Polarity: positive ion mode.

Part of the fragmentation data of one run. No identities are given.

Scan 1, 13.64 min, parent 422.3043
# m/z	rel. int.
89.060	154
95.085	26
102.119	21
133.086	93
152.053	94
166.068	33
177.111	20
195.123	242
260.148	22
362.289	35
372.272	218
390.282	999
416.766	24
422.305	201

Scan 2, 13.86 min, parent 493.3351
# m/z	rel. int.
193.100	5
197.096	26
211.111	33
221.096	25
224.083	6
239.106	404
251.106	22
265.086	33
279.101	42
283.095	15
295.168	34
307.168	169
321.149	44
335.164	117
363.231	61
377.210	5
381.171	5
391.228	36
449.335	5
493.328	999

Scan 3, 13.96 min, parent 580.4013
# m/z	rel. int.
140.836	75
195.138	163
347.164	152
357.186	90
403.226	855
415.226	88
432.231	98
433.232	86
459.290	711
489.301	810
508.322	95
524.352	88
530.510	88
545.365	999
562.523	93
568.957	92

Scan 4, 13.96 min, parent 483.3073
# m/z	rel. int.
189.015	260
329.172	598
385.210	59
406.447	57
446.054	64
483.305	999

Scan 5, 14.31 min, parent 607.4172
# m/z	rel. int.
115.086	61
160.195	54
375.253	104
393.261	384
433.498	59
494.832	52
605.070	66
607.418	999

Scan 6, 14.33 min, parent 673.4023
# m/z	rel. int.
87.044	77
182.007	26
287.162	28
323.162	107
365.208	29
369.168	193
443.698	23
511.970	26
616.345	24
673.408	999

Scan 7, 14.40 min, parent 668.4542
# m/z	rel. int.
91.927	117
127.075	71
165.838	55
181.122	81
191.107	74
217.124	84
237.184	84
243.138	112
245.118	83
247.169	82
263.164	96
273.184	244
293.177	267
301.180	999
318.345	61
329.247	144
357.242	998
571.417	79
668.456	106

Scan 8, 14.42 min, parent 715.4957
# m/z	rel. int.
85.025	26
158.136	25
361.045	28
409.941	27
459.250	109
473.264	51
499.353	61
603.361	28
643.536	33
659.429	999

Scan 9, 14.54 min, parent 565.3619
# m/z	rel. int.
83.920	15
181.806	20
245.882	20
279.345	16
323.102	679
341.113	546
453.238	413
487.921	18
565.363	999

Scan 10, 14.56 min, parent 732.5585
# m/z	rel. int.
85.101	44
91.928	49
109.101	67
125.096	51
151.148	39
153.091	195
167.142	52
175.898	39
188.873	40
195.138	186
241.893	36
265.806	36
324.082	43
347.164	91
349.183	42
359.238	85
377.249	62
387.233	64
398.222	41
403.226	65
432.233	42
459.552	42
473.305	54
489.300	84
529.368	617
585.434	429
615.441	735
671.505	999

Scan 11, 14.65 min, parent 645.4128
# m/z	rel. int.
373.213	35
415.261	10
417.203	55
418.215	14
429.277	130
459.251	46
473.269	13
474.274	46
533.291	37
571.338	35
589.350	999
645.414	167

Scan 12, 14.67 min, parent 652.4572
# m/z	rel. int.
291.103	44
337.106	13
347.164	157
375.158	16
393.168	81
403.227	999
411.160	11
421.237	58
449.232	151
459.289	684
505.295	790
561.357	77

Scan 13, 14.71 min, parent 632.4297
# m/z	rel. int.
133.065	45
241.086	289
313.125	33
335.897	25
341.117	60
350.830	25
373.144	57
391.153	247
410.902	28
429.208	49
447.217	569
503.279	999
538.352	29

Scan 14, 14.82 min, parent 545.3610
# m/z	rel. int.
83.086	48
111.080	128
116.046	30
256.966	41
262.992	354
273.937	31
301.235	39
349.181	231
405.242	999
445.738	39
459.289	182
489.297	52
545.363	146

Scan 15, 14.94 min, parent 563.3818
# m/z	rel. int.
96.928	45
135.078	52
183.939	47
219.174	123
232.848	55
241.157	836
247.200	54
281.837	57
323.136	67
522.400	106
563.383	999

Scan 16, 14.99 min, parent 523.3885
# m/z	rel. int.
91.928	32
107.049	216
171.841	32
189.031	999
191.782	27
219.174	135
245.094	788
301.154	45
312.298	141
347.782	37
523.383	189

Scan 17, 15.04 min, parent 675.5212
# m/z	rel. int.
110.094	37
180.143	43
190.914	39
321.240	175
338.342	80
377.267	170
675.518	999

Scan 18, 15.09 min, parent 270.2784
# m/z	rel. int.
88.076	77
102.091	27
140.952	21
168.102	92
225.160	536
270.279	999

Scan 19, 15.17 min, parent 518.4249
# m/z	rel. int.
78.039	32
78.043	38
92.028	35
396.715	41
406.251	40
458.397	920
462.308	197
518.418	999

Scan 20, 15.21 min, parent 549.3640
# m/z	rel. int.
288.078	41
325.117	999
437.243	565
549.362	857

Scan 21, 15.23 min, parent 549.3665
# m/z	rel. int.
120.938	16
325.117	999
437.243	528
549.365	810

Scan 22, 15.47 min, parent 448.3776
# m/z	rel. int.
90.976	143
91.058	95
137.071	452
204.933	350
206.930	123
214.918	141
232.929	961
250.939	760
254.932	156
346.211	999
387.197	921
404.934	99
448.377	440

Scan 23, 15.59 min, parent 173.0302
# m/z	rel. int.
80.993	10
90.903	29
97.008	27
99.003	117
104.008	17
122.019	621
131.930	22
132.004	204
145.035	13
148.977	11
149.941	72
150.014	999
173.030	27

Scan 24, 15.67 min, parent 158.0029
# m/z	rel. int.
78.997	83
86.096	14
97.008	441
106.992	406
112.112	34
125.003	999
130.008	20
148.018	29
158.003	24

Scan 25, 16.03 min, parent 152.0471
# m/z	rel. int.
84.960	46
88.004	235
88.023	63
90.062	12
97.009	111
100.014	25
101.025	23
110.060	20
113.964	13
115.965	26
128.020	16
129.020	69
131.159	13
133.974	48
138.980	14
147.032	10
152.047	999
